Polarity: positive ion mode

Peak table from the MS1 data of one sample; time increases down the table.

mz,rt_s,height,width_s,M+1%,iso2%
534.508,1030,3.9e1,4,-,-
704.715,1030,3.6e1,6,-,-
663.670,1030,3.2e1,5,-,-
601.541,1030,3.2e1,12,-,-
525.512,1030,2.5e1,3,-,-
643.597,1030,2.4e1,10,-,-
598.626,1030,2.1e1,14,52,-
480.445,1030,1.5e1,5,-,-
628.576,1031,4.8e1,19,-,-
859.606,1031,4.2e1,6,64,-
860.635,1031,2.9e1,9,-,-
558.496,1031,2.6e1,3,-,-
645.619,1031,2.5e1,5,-,-
689.687,1031,2.4e1,7,-,-
605.578,1031,4.7e1,20,-,-
700.666,1031,3.9e1,6,-,-
673.644,1031,3.0e1,5,-,-
571.487,1031,2.7e1,9,-,-
625.537,1031,2.4e1,7,-,-
393.296,1031,1.8e1,4,-,-
633.613,1032,4.3e1,15,-,-
229.141,1032,4.2e1,14,-,-
510.507,1032,3.6e1,3,-,-
600.553,1032,3.5e1,8,-,-
716.705,1032,3.1e1,7,-,-
566.884,1032,2.4e1,6,-,-
714.706,1032,2.4e1,4,-,-
703.685,1032,2.2e1,6,-,-
719.727,1032,1.8e1,7,-,-
702.882,1032,1.5e1,4,-,-
468.448,1032,1.5e1,5,-,-
469.928,1032,4.1e1,16,-,-
684.641,1032,3.7e1,8,-,-
645.604,1032,3.0e1,5,-,-
186.150,1032,2.1e1,13,-,-
705.830,1032,2.0e1,3,-,-
698.212,1032,1.2e1,5,-,-
492.456,1032,1.2e1,4,-,-
112.087,1032,1.1e1,11,-,-
522.505,1033,5.2e1,6,-,-
540.554,1033,5.2e1,13,-,-
688.671,1033,4.2e1,6,-,-
724.676,1033,3.0e1,6,-,-
643.603,1033,2.4e1,13,-,-
427.302,1033,2.3e1,4,-,-
147.932,1033,1.2e1,5,-,-
359.247,1033,1.1e1,4,-,-
644.618,1034,5.4e1,3,-,-
567.564,1034,4.6e1,2,-,-
563.540,1034,3.4e1,5,-,-
659.639,1034,3.4e1,10,-,-
547.490,1034,3.0e1,4,-,-
217.107,1034,2.5e1,5,-,-
629.575,1034,2.4e1,6,-,-
620.439,1034,1.1e1,5,-,-
586.536,1034,4.8e1,16,-,-
553.553,1034,4.1e1,6,-,-
631.601,1034,3.3e1,11,-,-
575.409,1034,3.3e1,10,-,-
661.648,1034,3.0e1,5,-,-
687.664,1034,2.6e1,5,-,-
741.710,1034,2.1e1,3,-,-
102.090,1034,1.7e1,6,-,-
391.290,1034,1.2e1,5,-,-
565.551,1035,4.9e1,6,-,-
658.622,1035,4.9e1,17,-,-
487.367,1035,4.7e1,23,-,-
362.927,1035,4.2e1,3,-,-
626.577,1035,4.1e1,6,-,-
651.657,1035,4.1e1,14,-,-
698.651,1035,4.0e1,5,-,-
642.597,1035,3.9e1,7,-,-
586.526,1035,3.8e1,16,-,-
182.190,1035,3.6e1,7,-,-
694.729,1035,3.2e1,3,-,-
498.896,1035,2.9e1,6,-,-
535.500,1035,2.6e1,4,-,-
518.471,1035,2.1e1,5,-,-
593.577,1035,5.2e1,4,-,-
690.691,1035,5.1e1,15,-,-
537.520,1035,2.9e1,9,-,-
482.468,1035,2.4e1,8,-,-
629.588,1035,1.8e1,4,-,-
497.484,1035,1.4e1,4,-,-
524.514,1036,4.5e1,8,-,-
526.540,1036,3.4e1,6,-,-
555.574,1036,3.3e1,6,-,-
525.523,1036,2.6e1,5,-,-
326.881,1036,2.5e1,5,-,-
712.680,1036,2.5e1,7,-,-
527.522,1036,2.4e1,7,-,-
102.126,1036,2.4e1,7,-,-
701.676,1036,2.0e1,4,-,-
471.331,1036,1.7e1,4,-,-
557.583,1036,1.4e1,5,-,-
630.589,1036,5.4e1,9,-,-
548.514,1036,5.1e1,10,-,-
399.312,1036,4.6e1,18,-,-
611.630,1036,3.5e1,8,-,-
182.194,1036,3.4e1,31,-,-
533.477,1036,2.6e1,7,-,-
508.939,1036,2.5e1,3,-,-
841.789,1036,2.2e1,4,-,-
484.492,1036,2.0e1,7,-,-
480.447,1036,2.0e1,3,-,-
105.956,1036,1.0e1,3,-,-
539.530,1037,3.7e1,8,-,-
549.521,1037,3.2e1,30,-,-
668.605,1037,3.2e1,3,-,-
720.736,1037,2.2e1,7,-,-
671.631,1037,1.7e1,3,-,-
713.694,1037,1.1e1,4,-,-
413.265,1037,4.7e1,4,-,-
304.975,1037,4.2e1,9,-,-
520.478,1037,2.9e1,10,-,-
355.281,1037,2.7e1,7,-,-
570.594,1037,2.6e1,3,-,-
514.527,1037,1.9e1,3,-,-
736.771,1037,1.8e1,4,-,-
545.479,1037,1.8e1,8,-,-
257.136,1037,1.5e1,5,-,-
343.988,1037,1.2e1,3,-,-
593.589,1038,4.7e1,5,-,-
598.629,1038,3.2e1,11,-,-
146.986,1038,3.1e1,6,-,-
714.697,1038,2.9e1,5,-,-
573.521,1038,2.6e1,9,-,-
542.570,1038,2.4e1,6,-,-
544.487,1038,1.8e1,3,-,-
503.422,1038,1.4e1,4,-,-
524.521,1038,5.3e1,9,-,-
508.487,1038,3.2e1,3,-,-
665.682,1038,2.6e1,6,-,-
605.895,1038,2.2e1,7,-,-
507.474,1038,2.0e1,7,-,-
616.468,1038,1.9e1,5,-,-
687.511,1038,1.6e1,5,-,-
704.704,1039,4.9e1,8,-,-
619.599,1039,4.6e1,12,-,-
635.626,1039,4.6e1,9,-,-
672.638,1039,4.4e1,6,-,-
583.602,1039,3.4e1,13,-,-
673.894,1039,2.5e1,7,-,-
607.414,1039,1.6e1,4,-,-
536.516,1039,5.5e1,14,-,-
692.698,1039,4.9e1,10,-,-
229.145,1039,4.0e1,6,-,-
512.520,1039,3.3e1,14,-,-
708.738,1039,2.8e1,5,-,-
697.646,1039,1.7e1,7,-,-
576.915,1039,1.3e1,4,-,-
574.535,1040,5.3e1,27,-,-
413.274,1040,4.5e1,4,-,-
637.654,1040,4.2e1,11,-,-
567.560,1040,4.1e1,5,-,-
642.583,1040,3.9e1,6,-,-
217.102,1040,2.0e1,6,-,-
623.444,1040,5.3e1,3,-,-
469.924,1040,4.5e1,5,-,-
639.673,1040,2.5e1,4,-,-
673.648,1040,2.3e1,5,-,-
529.429,1040,1.5e1,5,-,-
484.497,1040,1.4e1,4,-,-
607.596,1041,5.2e1,5,-,-
338.341,1041,4.9e1,8,-,-
522.500,1041,3.9e1,15,-,-
601.550,1041,3.3e1,8,-,-
556.582,1041,3.1e1,11,-,-
494.461,1041,2.7e1,7,-,-
508.493,1041,2.7e1,5,-,-
679.695,1041,2.6e1,16,-,-
217.108,1041,1.9e1,3,-,-
103.960,1041,1.9e1,4,-,-
427.295,1041,1.8e1,4,-,-
719.720,1041,1.7e1,3,-,-
455.309,1041,3.9e1,12,-,-
702.868,1041,3.3e1,5,-,-
714.690,1041,3.2e1,11,-,-
629.577,1041,2.9e1,4,-,-
537.922,1041,2.6e1,5,-,-
687.669,1041,2.3e1,5,-,-
440.955,1041,1.7e1,4,-,-
640.682,1041,1.7e1,4,-,-
569.461,1041,1.7e1,3,-,-
707.507,1041,1.6e1,5,-,-
602.571,1042,5.5e1,7,-,-
579.565,1042,4.9e1,11,-,-
628.587,1042,4.4e1,12,-,-
653.676,1042,4.1e1,16,-,-
401.934,1042,3.7e1,3,-,-
611.632,1042,3.5e1,7,-,-
599.526,1042,3.1e1,6,-,-
506.466,1042,2.8e1,7,-,-
558.495,1042,2.7e1,4,-,-
102.093,1042,2.2e1,5,-,-
593.581,1042,5.5e1,13,-,-
633.613,1042,5.0e1,11,-,-
623.633,1042,4.7e1,12,-,-
670.626,1042,3.6e1,6,-,-
584.609,1042,3.2e1,8,-,-
728.698,1042,3.1e1,3,-,-
613.533,1042,2.6e1,5,-,-
647.630,1043,4.0e1,8,-,-
215.127,1043,3.0e1,5,-,-
533.471,1043,2.1e1,4,-,-
773.793,1043,2.0e1,10,-,-
393.294,1043,1.6e1,7,-,-
909.784,1043,1.4e1,7,-,-
712.900,1043,1.2e1,7,-,-
678.691,1043,5.3e1,9,-,-
595.595,1043,5.0e1,14,-,-
581.585,1043,4.9e1,14,-,-
605.581,1043,4.6e1,3,-,-
553.552,1043,4.2e1,17,-,-
661.639,1043,3.4e1,4,-,-
566.894,1043,3.3e1,15,-,-
442.306,1043,2.9e1,14,-,-
433.337,1043,2.5e1,5,-,-
571.475,1043,2.3e1,4,-,-
530.846,1043,2.1e1,13,-,-
476.424,1043,1.0e1,5,-,-
112.089,1043,1.0e1,7,-,-
555.444,1043,1.0e1,7,-,-
589.551,1044,4.1e1,4,-,-
614.569,1044,4.1e1,8,-,-
570.589,1044,4.0e1,6,-,-
665.677,1044,3.8e1,4,-,-
573.508,1044,2.5e1,8,-,-
699.661,1044,2.1e1,4,-,-
482.476,1044,1.7e1,5,-,-
644.612,1044,5.3e1,23,-,-
638.663,1044,5.1e1,5,-,-
823.544,1044,3.6e1,11,-,-
706.721,1044,3.5e1,4,-,-
572.509,1044,3.3e1,13,-,-
537.528,1044,3.0e1,10,-,-
677.672,1044,2.8e1,5,-,-
523.502,1044,2.5e1,9,-,-
197.978,1044,2.4e1,25,-,-
545.479,1044,2.2e1,5,-,-
686.514,1044,1.7e1,5,-,-
468.450,1044,1.6e1,4,-,-
516.452,1044,1.3e1,8,-,-
752.703,1044,1.1e1,5,-,-
149.932,1044,1.1e1,4,-,-
229.142,1045,4.1e1,6,-,-
595.605,1045,4.1e1,4,-,-
469.934,1045,3.9e1,5,-,-
635.640,1045,3.7e1,5,-,-
561.514,1045,3.0e1,9,-,-
659.623,1045,2.6e1,4,-,-
484.482,1045,2.4e1,11,-,-
326.883,1045,2.0e1,3,-,-
528.553,1045,2.0e1,4,-,-
668.622,1045,3.8e1,7,-,-
569.589,1045,3.2e1,7,-,-
760.763,1045,1.8e1,4,-,-
747.730,1045,1.1e1,6,-,-
623.453,1046,5.5e1,6,-,-
548.526,1046,4.4e1,4,-,-
625.644,1046,3.5e1,3,-,-
612.643,1046,3.3e1,4,-,-
509.490,1046,2.2e1,6,-,-
707.721,1046,1.8e1,5,-,-
709.762,1046,1.5e1,5,-,-
609.615,1046,5.1e1,28,-,-
588.542,1046,4.9e1,4,-,-
631.598,1046,3.7e1,6,-,-
653.674,1046,3.0e1,4,-,-
726.682,1046,2.3e1,5,-,-
759.757,1046,1.1e1,4,-,-
469.924,1047,4.6e1,7,-,-
563.532,1047,4.1e1,22,-,-
704.708,1047,3.9e1,3,-,-
304.976,1047,3.1e1,11,-,-
494.472,1047,2.8e1,16,-,-
326.878,1047,2.1e1,4,-,-
514.534,1047,1.7e1,4,-,-
685.653,1047,1.5e1,3,-,-
301.153,1047,1.2e1,5,-,-
257.134,1047,1.1e1,2,-,-
271.185,1047,1.0e1,3,-,-
565.547,1047,5.4e1,14,-,-
146.983,1047,3.2e1,8,-,-
732.745,1047,2.9e1,3,-,-
701.672,1047,2.3e1,5,-,-
655.599,1047,2.3e1,4,-,-
717.700,1047,1.9e1,3,-,-
515.347,1047,1.5e1,5,-,-
524.521,1048,5.5e1,7,-,-
526.531,1048,4.4e1,14,-,-
215.124,1048,3.7e1,4,-,-
512.515,1048,3.5e1,9,-,-
539.539,1048,3.2e1,9,-,-
558.505,1048,2.5e1,7,-,-
657.590,1048,2.2e1,6,-,-
712.900,1048,1.2e1,7,-,-
602.563,1048,5.4e1,35,-,-
522.508,1048,4.6e1,10,-,-
229.146,1048,4.1e1,5,-,-
698.654,1048,3.9e1,5,-,-
649.651,1048,3.3e1,4,-,-
498.906,1048,3.2e1,8,-,-
691.704,1048,2.9e1,5,-,-
634.879,1048,2.8e1,15,-,-
730.728,1048,2.4e1,4,-,-
703.702,1048,2.4e1,4,-,-
687.660,1048,2.3e1,6,-,-
273.171,1049,5.1e1,7,-,-
607.592,1049,4.8e1,3,-,-
413.270,1049,3.5e1,4,-,-
569.577,1049,3.2e1,10,-,-
734.767,1049,2.4e1,3,-,-
627.555,1049,2.2e1,6,-,-
482.466,1049,2.0e1,8,-,-
736.760,1049,1.9e1,4,-,-
630.772,1049,1.1e1,6,-,-
661.646,1049,3.8e1,4,-,-
706.707,1049,3.6e1,7,-,-
401.933,1049,2.9e1,5,-,-
687.671,1049,2.5e1,4,-,-
527.541,1049,2.2e1,5,-,-
666.825,1049,1.7e1,5,-,-
170.097,1049,1.2e1,5,-,-
339.344,1049,1.1e1,5,-,-
630.594,1050,5.4e1,7,-,-
591.563,1050,4.7e1,21,-,-
633.616,1050,4.4e1,4,-,-
700.669,1050,3.2e1,2,-,-
523.493,1050,2.5e1,3,-,-
712.665,1050,2.4e1,4,-,-
651.663,1050,4.3e1,9,-,-
455.312,1050,2.7e1,4,-,-
501.859,1050,2.0e1,4,-,-
136.023,1050,1.1e1,6,-,-
678.685,1051,5.5e1,21,-,-
520.490,1051,3.7e1,4,-,-
698.668,1051,3.2e1,5,-,-
708.721,1051,2.9e1,3,-,-
601.551,1051,2.9e1,4,-,-
643.603,1051,2.5e1,4,-,-
669.630,1051,2.0e1,5,-,-
1221.750,1051,1.9e1,3,-,-
841.807,1051,1.6e1,4,-,-
906.807,1051,1.5e1,4,-,-
489.412,1051,1.2e1,8,-,-
658.634,1051,5.3e1,10,-,-
672.645,1051,5.1e1,17,-,-
686.658,1051,4.9e1,23,-,-
510.502,1051,4.2e1,9,-,-
654.638,1051,3.8e1,4,-,-
508.486,1051,3.7e1,16,-,-
566.888,1051,3.5e1,6,-,-
693.691,1051,2.0e1,6,-,-
555.452,1051,1.4e1,14,-,-
635.627,1052,4.6e1,10,-,-
619.598,1052,3.7e1,8,-,-
556.584,1052,3.3e1,8,-,-
617.587,1052,3.0e1,4,-,-
720.728,1052,2.7e1,3,-,-
498.500,1052,2.6e1,10,-,-
518.468,1052,2.1e1,15,-,-
657.618,1052,1.9e1,4,-,-
737.768,1052,1.6e1,4,-,-
637.643,1052,5.0e1,19,-,-
649.639,1052,4.4e1,10,-,-
591.558,1052,4.1e1,2,-,-
597.616,1052,3.1e1,17,-,-
629.578,1052,2.8e1,5,-,-
555.566,1052,2.6e1,10,-,-
419.320,1052,2.0e1,3,-,-
744.742,1052,2.0e1,7,-,-
729.695,1052,1.3e1,3,-,-
331.208,1052,1.2e1,4,-,-
526.541,1053,3.9e1,7,-,-
586.534,1053,3.6e1,13,-,-
600.549,1053,3.3e1,4,-,-
532.487,1053,3.2e1,5,-,-
575.530,1053,3.1e1,10,-,-
611.629,1053,2.8e1,5,-,-
714.700,1053,2.7e1,5,-,-
541.551,1053,2.6e1,5,-,-
703.693,1053,2.6e1,5,-,-
689.671,1053,2.5e1,4,-,-
656.617,1053,4.1e1,17,-,-
534.499,1053,4.1e1,35,-,-
577.549,1053,4.0e1,18,-,-
546.501,1053,3.8e1,5,-,-
712.677,1053,2.5e1,10,-,-
595.487,1053,2.3e1,5,-,-
259.152,1053,1.7e1,7,-,-
495.469,1053,1.6e1,4,-,-
977.773,1053,1.2e1,5,-,-
129.989,1054,5.2e1,60,-,-
593.585,1054,5.0e1,10,-,-
469.930,1054,4.0e1,4,-,-
614.560,1054,3.4e1,9,-,-
215.129,1054,3.4e1,11,-,-
679.695,1054,3.3e1,15,-,-
663.656,1054,3.2e1,5,-,-
